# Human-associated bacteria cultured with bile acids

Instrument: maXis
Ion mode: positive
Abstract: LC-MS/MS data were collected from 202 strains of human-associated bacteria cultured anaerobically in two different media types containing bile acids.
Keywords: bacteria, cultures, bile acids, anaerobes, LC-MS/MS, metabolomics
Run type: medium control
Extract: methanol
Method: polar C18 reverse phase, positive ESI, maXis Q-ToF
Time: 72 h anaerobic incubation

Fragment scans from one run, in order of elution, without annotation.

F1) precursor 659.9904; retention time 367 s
peak_mz: [80.9463, 158.9650, 249.1203, 326.9120, 498.1497, 557.1603, 558.1541, 590.1390, 614.1639, 616.1758, 617.1796, 618.1886, 619.1782, 634.1794]
y: [3, 2, 2, 2, 2, 20, 4, 3, 3, 100, 42, 11, 8, 2]

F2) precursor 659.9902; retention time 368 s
peak_mz: [128.9538, 238.9271, 262.7415, 353.9168, 378.8661, 421.1566, 430.1363, 499.1259, 522.1493, 545.1536, 547.2479, 557.1637, 558.1643, 559.1725, 571.1827, 612.2754, 616.1774, 617.1793, 618.1770, 619.1675, 634.1991, 635.1943]
y: [3, 2, 2, 3, 2, 2, 2, 2, 2, 3, 2, 25, 9, 3, 2, 3, 100, 48, 13, 5, 3, 3]

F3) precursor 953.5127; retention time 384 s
peak_mz: [128.9527, 158.9674, 184.0703, 226.9514, 305.9791, 352.9091, 443.8077, 474.8700, 492.9315, 502.8966, 545.2303, 561.1559, 562.8110, 614.1845, 615.1849, 616.1757, 616.3602, 617.1789, 618.1824, 766.8558, 819.3633, 854.6697]
y: [6, 6, 5, 8, 8, 10, 6, 8, 7, 7, 6, 8, 6, 9, 15, 100, 7, 49, 11, 6, 6, 6]

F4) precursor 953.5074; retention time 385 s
peak_mz: [90.9769, 134.9967, 138.0537, 180.9806, 200.9555, 226.9513, 294.9328, 378.8171, 438.9216, 443.8311, 459.9898, 478.8311, 614.1741, 615.1770, 616.0563, 616.1770, 617.1816, 684.6540, 794.6125, 811.4583, 823.0261, 863.3069]
y: [5, 6, 5, 5, 12, 10, 5, 5, 5, 5, 6, 5, 24, 10, 5, 100, 26, 8, 9, 6, 6, 5]

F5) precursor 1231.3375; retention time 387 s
peak_mz: [104.0995, 158.9652, 226.9499, 282.9847, 375.2304, 486.9016, 571.1871, 571.3804, 615.1246, 615.1709, 616.1713, 703.1478, 715.9673, 773.6453, 824.4504, 837.0696, 848.7916, 912.6561, 976.0656, 1213.3262, 1229.5247, 1231.3472]
y: [13, 10, 16, 13, 11, 14, 25, 17, 22, 100, 69, 17, 9, 10, 12, 13, 9, 11, 12, 15, 11, 60]

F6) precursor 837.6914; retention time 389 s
peak_mz: [146.9814, 184.0736, 184.8905, 185.0764, 186.0775, 226.9522, 294.8648, 362.9340, 442.2600, 465.2548, 498.8258, 535.2585, 546.2905, 654.6216, 655.6141, 656.5981, 778.6202, 779.6318, 780.5875, 781.5833, 833.7122, 837.6814]
y: [7, 100, 9, 29, 16, 20, 8, 7, 8, 7, 7, 7, 7, 25, 13, 14, 11, 10, 17, 11, 12, 17]

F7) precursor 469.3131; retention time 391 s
peak_mz: [111.0049, 128.9515, 184.8944, 195.9388, 213.2423, 243.8498, 284.8109, 311.2932, 328.3311, 333.2002, 343.2343, 368.3494, 397.2516, 398.2553, 403.1500, 405.1872, 469.3104]
y: [11, 7, 12, 9, 9, 6, 11, 17, 6, 5, 9, 9, 16, 7, 5, 6, 100]

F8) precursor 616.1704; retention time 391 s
peak_mz: [477.9937, 498.1505, 499.1534, 543.1439, 555.1668, 556.1697, 557.1642, 558.1661, 559.1718, 614.1812, 616.1775]
y: [1, 3, 2, 1, 4, 3, 57, 22, 3, 6, 100]

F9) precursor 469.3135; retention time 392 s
peak_mz: [224.9722, 227.1998, 296.1240, 369.3517, 374.8218, 397.2600, 439.2793, 449.1566, 449.3497, 452.1173, 469.3155]
y: [10, 8, 6, 6, 6, 15, 6, 9, 7, 7, 100]

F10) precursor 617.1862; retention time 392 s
peak_mz: [415.9714, 477.9982, 498.1492, 539.9993, 543.1541, 555.1697, 557.1629, 558.0185, 558.1669, 559.1619, 614.1829, 615.1865, 617.1787]
y: [2, 3, 8, 10, 2, 7, 100, 4, 41, 5, 12, 7, 83]

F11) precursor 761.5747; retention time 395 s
peak_mz: [82.9445, 90.9740, 96.0473, 144.0607, 158.9660, 184.0745, 185.0757, 216.9295, 226.9486, 292.2989, 323.1406, 331.0161, 349.1463, 357.2760, 377.2567, 519.1582, 616.1673, 618.1833, 625.8362, 648.1400, 758.5260, 761.5738]
y: [1, 1, 1, 1, 2, 6, 2, 1, 2, 1, 1, 1, 1, 1, 1, 1, 1, 1, 1, 1, 1, 100]

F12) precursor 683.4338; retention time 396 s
peak_mz: [226.9497, 377.2472, 430.0999, 521.1408, 522.1461, 523.1588, 539.1442, 594.1669, 595.1761, 596.1740, 612.1746, 616.1726, 626.1597, 633.1620, 648.1307, 654.1704, 656.1667, 656.2477, 657.1714, 664.1663, 680.4656, 683.4348]
y: [8, 10, 9, 59, 23, 9, 10, 21, 16, 10, 20, 11, 17, 11, 8, 8, 51, 8, 35, 8, 10, 100]

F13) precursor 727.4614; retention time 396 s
peak_mz: [124.0515, 184.8894, 226.9530, 233.0177, 252.1597, 252.8760, 264.2703, 320.8608, 321.8524, 324.9363, 325.8191, 386.1127, 388.8634, 521.1269, 522.1474, 545.9044, 551.5095, 576.1257, 594.1794, 704.1625, 725.6658, 727.4615]
y: [9, 9, 10, 10, 6, 9, 7, 8, 6, 7, 8, 7, 8, 8, 7, 8, 7, 14, 7, 7, 8, 100]

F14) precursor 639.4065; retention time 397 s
peak_mz: [111.1183, 115.0826, 174.0096, 200.9535, 226.9509, 258.0448, 275.1637, 293.1763, 296.8611, 323.2457, 390.8736, 424.7523, 449.2819, 455.2641, 471.2332, 501.1405, 557.1592, 597.1581, 621.1452, 637.0927, 637.1606, 639.4068]
y: [6, 6, 5, 10, 6, 7, 5, 6, 5, 5, 5, 5, 6, 5, 6, 7, 6, 5, 5, 6, 6, 100]

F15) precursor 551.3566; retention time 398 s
peak_mz: [155.0643, 156.0746, 167.0134, 180.1139, 184.8859, 210.0476, 216.9331, 218.0733, 237.0541, 280.2642, 302.1753, 338.0772, 353.2682, 371.2868, 429.2819, 437.2766, 443.4046, 468.0812, 501.4663, 535.5067, 549.4562, 551.3569]
y: [5, 4, 5, 5, 4, 10, 4, 4, 6, 5, 5, 4, 6, 4, 5, 7, 4, 5, 5, 5, 5, 100]

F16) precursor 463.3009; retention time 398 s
peak_mz: [81.0729, 90.9761, 95.0857, 120.9896, 158.9673, 184.0738, 188.1528, 193.0435, 223.0665, 225.0942, 252.8830, 300.9911, 326.7979, 337.1685, 354.0116, 378.2153, 419.1749, 449.1912, 460.2659, 460.7824, 461.2485, 463.3037]
y: [7, 10, 9, 8, 7, 12, 10, 9, 9, 8, 7, 7, 9, 14, 9, 7, 8, 7, 7, 8, 11, 100]

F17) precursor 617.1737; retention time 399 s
peak_mz: [331.9544, 351.9556, 393.9697, 413.9785, 416.9655, 455.9892, 477.9897, 498.1534, 540.0066, 543.1511, 555.1672, 556.1727, 557.1638, 558.0156, 558.1667, 559.1682, 614.1793, 615.1839, 617.1812]
y: [3, 2, 2, 3, 2, 3, 3, 5, 10, 4, 5, 4, 100, 5, 33, 9, 17, 10, 91]

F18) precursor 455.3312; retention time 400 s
peak_mz: [184.8924, 204.7982, 248.9327, 252.8768, 272.9131, 298.1386, 321.2441, 339.2930, 371.1754, 382.3484, 396.2297, 447.2946, 453.2955, 455.3346]
y: [12, 3, 7, 4, 3, 3, 3, 5, 2, 5, 3, 3, 4, 100]

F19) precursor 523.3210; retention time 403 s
peak_mz: [105.1105, 122.0316, 134.9984, 181.0843, 184.0635, 184.8898, 210.0764, 225.0431, 252.8780, 264.2684, 274.9080, 282.1808, 298.1672, 303.8147, 346.7885, 411.2491, 455.3315, 456.2143, 456.2836, 456.3339, 456.4458, 520.2788]
y: [11, 14, 12, 11, 11, 48, 12, 17, 29, 9, 7, 7, 9, 8, 11, 12, 100, 9, 7, 24, 7, 7]

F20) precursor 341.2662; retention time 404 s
peak_mz: [86.0985, 93.0719, 95.0859, 100.0795, 105.0684, 109.1045, 130.1475, 142.1178, 156.1702, 163.1502, 175.0804, 204.0683, 255.1245, 277.2484, 322.3242, 341.2649]
y: [9, 7, 15, 10, 8, 11, 10, 8, 6, 8, 14, 8, 12, 6, 6, 100]

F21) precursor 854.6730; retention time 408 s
peak_mz: [86.0989, 184.0734, 226.9550, 228.0390, 242.9333, 310.9229, 333.2661, 378.9097, 446.9067, 577.5537, 582.8859, 630.6477, 670.6068, 671.6115, 672.6044, 675.6294, 782.9885, 794.5137, 794.6019, 795.6122, 796.6178, 854.6766]
y: [8, 14, 9, 3, 4, 4, 3, 3, 3, 4, 4, 3, 90, 45, 5, 4, 3, 5, 100, 52, 28, 29]

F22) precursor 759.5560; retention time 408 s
peak_mz: [184.0741, 195.0047, 200.9510, 226.9483, 283.2614, 319.1927, 352.8059, 352.9029, 362.9279, 364.8107, 418.8592, 499.1507, 521.1443, 605.1685, 616.1763, 617.1703, 646.2391, 659.1108, 678.1569, 692.5347, 757.5165, 759.5602]
y: [100, 11, 27, 38, 12, 10, 16, 14, 12, 10, 12, 10, 17, 11, 19, 18, 13, 13, 10, 10, 10, 37]

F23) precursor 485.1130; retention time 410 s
peak_mz: [107.0520, 131.0840, 212.9685, 216.9244, 285.8071, 312.2934, 346.7756, 348.7939, 368.7907, 414.2466, 430.9966, 437.2621, 440.2521, 471.5206, 483.2986, 483.4902, 485.1074]
y: [11, 8, 8, 11, 10, 10, 7, 9, 12, 8, 7, 7, 6, 6, 8, 11, 100]

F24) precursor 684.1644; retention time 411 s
peak_mz: [86.1001, 90.9792, 184.8776, 216.9283, 226.9539, 497.2496, 498.1422, 519.1344, 521.1435, 522.1403, 550.1786, 579.1470, 580.1486, 594.1667, 595.1652, 612.1680, 613.1858, 616.1739, 638.1541, 656.1674, 657.1635, 657.2073]
y: [17, 12, 11, 13, 25, 12, 33, 16, 100, 42, 17, 12, 11, 72, 19, 19, 12, 14, 45, 64, 45, 15]

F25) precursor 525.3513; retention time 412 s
peak_mz: [120.9889, 184.0809, 184.8911, 224.9804, 227.0856, 252.8757, 257.2679, 320.8651, 325.0454, 330.1106, 346.7928, 349.1940, 357.1115, 380.3694, 465.2904, 482.2963, 486.3031, 509.3984, 522.3856, 522.5696, 523.6126, 525.3542]
y: [12, 12, 22, 16, 14, 67, 10, 13, 12, 14, 18, 13, 11, 12, 12, 12, 14, 10, 12, 13, 17, 100]

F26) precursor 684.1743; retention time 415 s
peak_mz: [90.9751, 226.9555, 283.2623, 343.2180, 345.2335, 521.1353, 522.1595, 523.1420, 539.1403, 594.1659, 595.1717, 612.1839, 613.1692, 626.1679, 638.1631, 639.1755, 640.1803, 655.1938, 656.1693, 657.1795, 658.1728, 680.4095]
y: [10, 11, 9, 12, 15, 50, 20, 15, 13, 51, 58, 23, 10, 27, 13, 11, 10, 11, 100, 27, 20, 14]

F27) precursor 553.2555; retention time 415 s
peak_mz: [124.0881, 157.0627, 184.8837, 226.9475, 258.0415, 268.2905, 295.0900, 312.2940, 320.1068, 321.1841, 333.3019, 353.2845, 354.2680, 419.1808, 421.1485, 437.2665, 505.2459, 538.3123, 550.6292, 551.3456, 551.6343, 553.2543]
y: [3, 5, 2, 3, 3, 2, 2, 2, 3, 2, 3, 2, 2, 11, 2, 4, 3, 3, 16, 3, 7, 100]

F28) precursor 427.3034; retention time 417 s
peak_mz: [90.9777, 127.1131, 152.0254, 158.9637, 184.8867, 202.9040, 226.9556, 301.1364, 338.1649, 386.1916, 389.1927, 412.1389, 425.2879, 427.3011]
y: [80, 9, 7, 59, 12, 4, 13, 5, 6, 9, 6, 4, 53, 100]

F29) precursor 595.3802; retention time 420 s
peak_mz: [87.0573, 128.9504, 158.9640, 184.8906, 200.9518, 202.9068, 216.9384, 226.9502, 252.8744, 253.8681, 255.0387, 256.9722, 308.1197, 311.2999, 320.8561, 388.8447, 464.7207, 527.3901, 527.4681, 528.3965, 581.3409, 593.4813]
y: [11, 8, 6, 8, 21, 7, 10, 12, 18, 6, 8, 6, 8, 9, 10, 11, 6, 100, 6, 32, 6, 6]

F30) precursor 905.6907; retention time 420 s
peak_mz: [99.0820, 226.9505, 294.9359, 347.1762, 362.9271, 394.8824, 430.9137, 439.2296, 513.2178, 566.8964, 616.1982, 655.6311, 696.5138, 770.6002, 780.5693, 781.5942, 837.6794, 838.6959, 839.6881, 840.6647, 868.9904, 905.6890]
y: [7, 43, 8, 7, 26, 9, 32, 6, 6, 8, 6, 7, 8, 8, 7, 6, 20, 9, 14, 6, 7, 100]

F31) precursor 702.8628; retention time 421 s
peak_mz: [90.9761, 118.0048, 158.9648, 159.9669, 184.0732, 200.9528, 226.9520, 259.0642, 294.8648, 294.9349, 362.9276, 521.1429, 576.1158, 593.1758, 601.1362, 613.1469, 615.1468, 649.1437, 660.1247, 678.1667, 678.4488, 679.1472]
y: [13, 5, 32, 7, 8, 8, 100, 6, 11, 8, 10, 7, 5, 5, 8, 5, 5, 5, 8, 9, 5, 9]

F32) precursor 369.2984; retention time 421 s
peak_mz: [132.9898, 149.1324, 184.8919, 194.1093, 195.0990, 203.0774, 213.2615, 235.1290, 252.8869, 285.0186, 287.1510, 366.3735, 369.2991]
y: [6, 8, 38, 6, 7, 5, 9, 5, 8, 8, 7, 8, 100]
